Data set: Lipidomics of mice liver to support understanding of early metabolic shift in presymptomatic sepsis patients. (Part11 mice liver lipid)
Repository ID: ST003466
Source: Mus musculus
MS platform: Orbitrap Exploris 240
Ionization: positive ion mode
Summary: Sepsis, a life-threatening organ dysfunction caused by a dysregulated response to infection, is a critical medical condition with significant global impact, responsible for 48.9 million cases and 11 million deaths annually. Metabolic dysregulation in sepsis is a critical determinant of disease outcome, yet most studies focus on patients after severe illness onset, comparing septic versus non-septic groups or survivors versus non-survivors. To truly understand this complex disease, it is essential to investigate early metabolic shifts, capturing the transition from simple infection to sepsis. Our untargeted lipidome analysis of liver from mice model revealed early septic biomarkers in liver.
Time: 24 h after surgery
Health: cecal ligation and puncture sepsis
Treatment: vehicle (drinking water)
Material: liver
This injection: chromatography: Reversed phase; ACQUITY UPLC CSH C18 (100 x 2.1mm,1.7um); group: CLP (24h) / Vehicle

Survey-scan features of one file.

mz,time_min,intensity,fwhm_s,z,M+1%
736.644,15.00,2.7e5,5,1,49
1402.264,15.01,2.0e5,17,-,-
1464.990,15.01,1.7e5,5,1,76
911.730,15.02,2.4e5,6,1,51
893.664,15.02,2.2e5,6,1,68
909.636,15.02,1.9e5,5,1,51
762.660,15.03,3.9e5,5,-,-
888.707,15.03,2.9e5,5,1,79
906.776,15.03,2.6e5,7,1,65
767.616,15.03,2.0e5,5,1,52
937.747,15.03,1.9e5,9,1,55
1082.383,15.04,5.1e5,3,1,109
932.791,15.04,2.2e5,8,1,68
1392.474,15.06,7.5e5,4,1,136
652.660,15.06,3.3e5,4,1,47
843.648,15.06,2.4e5,13,1,50
1364.434,15.06,2.2e5,4,1,100
674.642,15.06,2.2e5,4,-,-
805.235,15.06,2.0e5,3,-,-
854.702,15.07,2.1e6,5,1,65
795.629,15.07,1.3e6,5,1,61
1378.442,15.07,2.2e5,4,1,92
859.622,15.07,2.1e5,19,1,52
810.606,15.09,2.1e5,15,-,-
1401.265,15.12,2.7e5,17,-,-
686.644,15.12,2.6e5,3,1,43
664.660,15.12,2.6e5,9,1,52
269.226,15.13,1.7e6,5,1,24
552.490,15.13,4.0e5,4,1,44
1248.249,15.13,1.8e5,7,-,-
940.739,15.14,4.8e5,9,1,62
961.668,15.14,3.1e5,4,1,56
945.694,15.14,2.6e5,5,1,76
1249.249,15.14,2.3e5,6,1,105
1055.298,15.16,6.4e5,4,1,82
1445.946,15.16,5.1e5,5,1,90
1491.010,15.16,1.8e5,5,1,83
935.653,15.16,1.7e5,5,-,-
1054.297,15.17,5.5e5,4,-,-
762.661,15.17,5.3e5,5,1,48
